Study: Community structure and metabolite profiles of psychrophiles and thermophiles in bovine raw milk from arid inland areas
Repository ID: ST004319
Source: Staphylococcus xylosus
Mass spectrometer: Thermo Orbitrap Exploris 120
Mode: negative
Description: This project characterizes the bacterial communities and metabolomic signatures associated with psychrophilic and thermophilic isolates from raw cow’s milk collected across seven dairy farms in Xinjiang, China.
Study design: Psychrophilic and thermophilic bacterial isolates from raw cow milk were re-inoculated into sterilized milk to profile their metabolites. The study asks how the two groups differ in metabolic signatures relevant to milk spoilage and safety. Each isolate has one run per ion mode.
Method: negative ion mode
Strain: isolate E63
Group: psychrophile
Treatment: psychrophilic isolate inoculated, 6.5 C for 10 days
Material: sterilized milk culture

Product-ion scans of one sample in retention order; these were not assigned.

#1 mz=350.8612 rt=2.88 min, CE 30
strong (>30%): 116.9289 303.6578 311.4163 301.3045 254.9064

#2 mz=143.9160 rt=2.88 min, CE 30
strong (>30%): 99.9260
medium (5-30%): 143.9160

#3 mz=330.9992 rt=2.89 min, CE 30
strong (>30%): 212.1230 81.2607 116.0044 70.8737

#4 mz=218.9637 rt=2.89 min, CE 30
strong (>30%): 69.1130 84.0275 77.6631 88.4108 61.2329 76.2251 72.2595 49.0978 93.5156

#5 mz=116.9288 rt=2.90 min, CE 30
strong (>30%): 116.9288
weak (<5%): 99.9260 73.0297

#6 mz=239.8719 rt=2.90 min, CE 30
strong (>30%): 239.8714
medium (5-30%): 159.9341 74.9443 238.2288

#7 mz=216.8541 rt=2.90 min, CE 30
strong (>30%): 199.8526 216.8560 78.1976 109.8777

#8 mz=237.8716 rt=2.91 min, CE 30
strong (>30%): 237.8723
medium (5-30%): 78.8127 59.4328 133.4136 201.8230 91.4783 51.3009 67.6831

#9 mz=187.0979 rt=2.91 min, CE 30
strong (>30%): 125.0982

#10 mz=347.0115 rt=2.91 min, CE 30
strong (>30%): 92.8840 145.9892 70.9735 86.0863

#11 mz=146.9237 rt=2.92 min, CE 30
strong (>30%): 118.9669 102.9338 56.9219
medium (5-30%): 44.1334 47.8188

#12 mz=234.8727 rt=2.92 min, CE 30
strong (>30%): 234.8729
medium (5-30%): 68.7816 121.4201 51.8863 67.4503

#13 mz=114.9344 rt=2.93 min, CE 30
strong (>30%): 114.9345
medium (5-30%): 58.9153 48.5533 66.0462

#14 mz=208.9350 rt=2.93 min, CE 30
strong (>30%): 65.8997 151.3467 71.4421 54.0530

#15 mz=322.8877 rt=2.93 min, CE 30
strong (>30%): 105.0870 197.0064

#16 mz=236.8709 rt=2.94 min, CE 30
strong (>30%): 236.8714 81.9968 210.0101 62.0812

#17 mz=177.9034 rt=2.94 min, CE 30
strong (>30%): 177.9039 59.0327 100.9343

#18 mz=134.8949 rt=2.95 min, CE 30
strong (>30%): 134.8951
medium (5-30%): 44.9083 100.8911 88.9995

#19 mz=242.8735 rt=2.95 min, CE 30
strong (>30%): 242.8750 58.9051
medium (5-30%): 71.0186 100.0981

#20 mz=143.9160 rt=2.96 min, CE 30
strong (>30%): 99.9261 143.9160
weak (<5%): 100.9263

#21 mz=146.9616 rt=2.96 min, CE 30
strong (>30%): 118.9670 44.9984 102.9342
medium (5-30%): 45.9399 106.1100 45.0588 43.0089 44.9573 97.9606

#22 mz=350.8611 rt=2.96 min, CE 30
strong (>30%): 116.9292 103.2661 67.4126 230.8000
medium (5-30%): 277.4567 252.3701 188.6572

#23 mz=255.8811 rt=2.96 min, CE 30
strong (>30%): 237.8711 91.2651 153.2216

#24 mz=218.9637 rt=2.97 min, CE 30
strong (>30%): 135.8282 195.9974

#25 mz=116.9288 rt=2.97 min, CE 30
strong (>30%): 116.9289
weak (<5%): 99.9260 73.0297

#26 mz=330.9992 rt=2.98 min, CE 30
strong (>30%): 80.2579 152.0628 103.1056 234.5812 64.7780 64.7737

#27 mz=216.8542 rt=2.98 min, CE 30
strong (>30%): 216.8551 199.8528 165.0997 59.9007

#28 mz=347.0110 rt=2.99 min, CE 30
strong (>30%): 163.9569 183.2832 76.1901 69.0579 84.3685

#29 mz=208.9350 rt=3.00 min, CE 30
strong (>30%): 136.1994 104.9133 51.6254 54.3029 53.9417 71.0583

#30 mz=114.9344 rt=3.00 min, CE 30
strong (>30%): 114.9345
medium (5-30%): 72.0090 74.2900 96.0123 42.8785 59.5240 109.3140

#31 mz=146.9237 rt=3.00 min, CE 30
strong (>30%): 118.9669 102.9341 65.6111
medium (5-30%): 66.7083

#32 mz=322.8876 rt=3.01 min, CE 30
strong (>30%): 136.3730 300.7526 54.4909 132.7411 54.0154 75.4774 73.7924 60.3813 50.3282

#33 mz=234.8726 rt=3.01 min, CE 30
strong (>30%): 234.8721
medium (5-30%): 110.7429 80.0218 95.5287 102.1627 78.2116 55.0484

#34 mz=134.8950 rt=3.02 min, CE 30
strong (>30%): 134.8953
medium (5-30%): 84.0743

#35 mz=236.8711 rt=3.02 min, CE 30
strong (>30%): 236.8715 56.6040
medium (5-30%): 202.5703 130.5739 130.8662 125.8044

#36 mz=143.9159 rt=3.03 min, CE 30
strong (>30%): 99.9260 143.9159

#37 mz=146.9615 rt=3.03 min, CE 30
strong (>30%): 118.9667 102.9338 44.9983 56.3694 60.2944 78.6191 41.6803

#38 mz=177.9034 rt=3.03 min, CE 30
strong (>30%): 177.9027 100.4079
medium (5-30%): 57.3679 172.6721 64.3068 59.6268

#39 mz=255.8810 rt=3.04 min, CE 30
strong (>30%): 255.8810 237.8707 67.4006 60.4439

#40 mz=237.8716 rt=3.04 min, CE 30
strong (>30%): 237.8713
medium (5-30%): 112.9468 51.0306

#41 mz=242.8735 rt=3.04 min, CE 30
strong (>30%): 242.8734 68.8275 79.2946 75.8357 58.7132 101.3584 239.4806 106.3054

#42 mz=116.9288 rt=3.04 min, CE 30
strong (>30%): 116.9289
weak (<5%): 99.9260 73.0297

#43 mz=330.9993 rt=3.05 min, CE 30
strong (>30%): 310.3823 90.5063 93.4229 75.1933 87.9022

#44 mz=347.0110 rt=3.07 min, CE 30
strong (>30%): 103.0281 298.6216 109.1523 301.6243 57.7253 88.9571 64.6686 89.6319

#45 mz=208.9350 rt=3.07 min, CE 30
strong (>30%): 124.9259 86.4200 183.2395

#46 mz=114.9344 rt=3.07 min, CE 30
strong (>30%): 114.9343
medium (5-30%): 75.9937 81.3193 66.6562 65.3177

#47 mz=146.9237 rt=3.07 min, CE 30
strong (>30%): 118.9668 102.9336 44.9983 40.9789
medium (5-30%): 109.9508 78.0419

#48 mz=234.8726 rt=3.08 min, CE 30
strong (>30%): 234.8727
medium (5-30%): 81.0887 65.9393 86.0493

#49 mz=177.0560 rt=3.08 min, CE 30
strong (>30%): 177.0563 60.4975

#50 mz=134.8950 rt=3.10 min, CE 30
strong (>30%): 134.8951
medium (5-30%): 88.8857

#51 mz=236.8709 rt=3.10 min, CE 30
strong (>30%): 236.8707 108.9419 53.1999 53.6398 54.7438 233.3816 63.9713 51.6489

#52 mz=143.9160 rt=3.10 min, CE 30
strong (>30%): 99.9261
medium (5-30%): 143.9161

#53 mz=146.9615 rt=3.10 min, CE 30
strong (>30%): 118.9669 44.9986 102.9340 63.9985

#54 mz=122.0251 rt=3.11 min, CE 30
strong (>30%): 122.0255
medium (5-30%): 121.0302

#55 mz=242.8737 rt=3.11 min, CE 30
strong (>30%): 242.8731
medium (5-30%): 130.6636

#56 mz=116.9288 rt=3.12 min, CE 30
strong (>30%): 116.9289
weak (<5%): 99.9260 73.0298

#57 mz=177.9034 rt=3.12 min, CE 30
strong (>30%): 177.9040 103.4855 49.1055

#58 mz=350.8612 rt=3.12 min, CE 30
strong (>30%): 116.9288 273.0081 189.0869 171.1141

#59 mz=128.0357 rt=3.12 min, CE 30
strong (>30%): 128.0355
medium (5-30%): 59.0139

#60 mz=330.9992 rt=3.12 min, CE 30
strong (>30%): 75.2618 148.9622 135.2034 184.7936 328.6158 51.6329

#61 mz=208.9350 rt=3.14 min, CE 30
strong (>30%): 180.9679 190.4729 52.4723 48.1043 58.1523 109.4185

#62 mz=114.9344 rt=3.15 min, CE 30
strong (>30%): 114.9346
medium (5-30%): 55.9287 104.0872 86.0853

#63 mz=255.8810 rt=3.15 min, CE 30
strong (>30%): 255.8808 85.9889 101.0939 123.1568

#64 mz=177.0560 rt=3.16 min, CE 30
strong (>30%): 177.0567 151.6291 45.4999 160.2852

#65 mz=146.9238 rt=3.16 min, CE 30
strong (>30%): 118.9671 102.9342 44.9985
medium (5-30%): 48.0259

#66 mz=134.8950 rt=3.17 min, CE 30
strong (>30%): 134.8951
medium (5-30%): 125.1301

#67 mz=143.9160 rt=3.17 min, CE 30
strong (>30%): 99.9261
medium (5-30%): 143.9161

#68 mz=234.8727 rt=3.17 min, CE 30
strong (>30%): 234.8731
medium (5-30%): 88.1553 96.2684 196.2545 58.7730 195.3797 159.8201

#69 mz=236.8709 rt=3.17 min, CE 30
strong (>30%): 236.8725 229.8259 96.1633
medium (5-30%): 106.5830 123.0764 116.6308

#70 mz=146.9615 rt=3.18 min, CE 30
strong (>30%): 118.9670 44.9984 102.9340 62.0593

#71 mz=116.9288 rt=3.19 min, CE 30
strong (>30%): 116.9289
weak (<5%): 99.9260 73.0297

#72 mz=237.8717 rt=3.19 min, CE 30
strong (>30%): 237.8727
medium (5-30%): 59.3549 62.6851 114.0284

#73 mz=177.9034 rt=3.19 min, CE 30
strong (>30%): 177.9032 134.9881 166.6029 65.2029 46.8398 128.7797 74.0381 59.7881

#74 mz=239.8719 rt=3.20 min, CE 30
strong (>30%): 239.8716 236.7874 73.5282
medium (5-30%): 57.5471 81.3048

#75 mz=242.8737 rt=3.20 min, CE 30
strong (>30%): 242.8729 81.0578 168.8825 100.0657

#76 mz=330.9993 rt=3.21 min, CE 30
strong (>30%): 66.3612 143.9069 246.9597 242.5130 55.0214

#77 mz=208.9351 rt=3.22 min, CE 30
strong (>30%): 55.8069 200.9508 110.2076 91.7849 106.8286 140.4106

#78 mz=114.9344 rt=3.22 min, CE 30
strong (>30%): 114.9345
medium (5-30%): 86.5035 84.1857 70.5012

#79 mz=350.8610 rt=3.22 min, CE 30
strong (>30%): 116.9290 149.6242 322.3380 55.8211 171.4709 64.1269 120.8264

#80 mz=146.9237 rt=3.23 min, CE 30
strong (>30%): 118.9669 102.9340 44.9984
medium (5-30%): 122.5054 47.1137 79.3565 44.4699 48.1954

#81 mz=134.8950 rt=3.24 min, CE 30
strong (>30%): 134.8951
medium (5-30%): 119.2549 93.7574 78.0408 67.1039

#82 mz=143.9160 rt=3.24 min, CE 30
strong (>30%): 99.9261
medium (5-30%): 143.9159

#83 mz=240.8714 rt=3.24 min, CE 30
strong (>30%): 240.8709
medium (5-30%): 106.1312 66.0241

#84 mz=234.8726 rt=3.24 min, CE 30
strong (>30%): 234.8732
medium (5-30%): 155.9704 214.8460 61.0343

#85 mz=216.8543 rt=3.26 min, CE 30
strong (>30%): 216.8556 69.9345 109.2431 52.5724

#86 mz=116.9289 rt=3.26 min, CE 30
strong (>30%): 116.9289
weak (<5%): 99.9260 73.0298

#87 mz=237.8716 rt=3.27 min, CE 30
strong (>30%): 237.8717
medium (5-30%): 120.6845 158.0550

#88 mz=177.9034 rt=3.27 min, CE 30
strong (>30%): 177.9042 61.3198 41.4114 51.8035 102.6203 50.8126 48.9610

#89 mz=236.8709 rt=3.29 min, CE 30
strong (>30%): 236.8718 90.5838

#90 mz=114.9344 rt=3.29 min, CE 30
strong (>30%): 114.9344
medium (5-30%): 74.4087 41.6827 59.0142

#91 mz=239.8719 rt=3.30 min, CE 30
strong (>30%): 239.8702 110.0976 232.0354
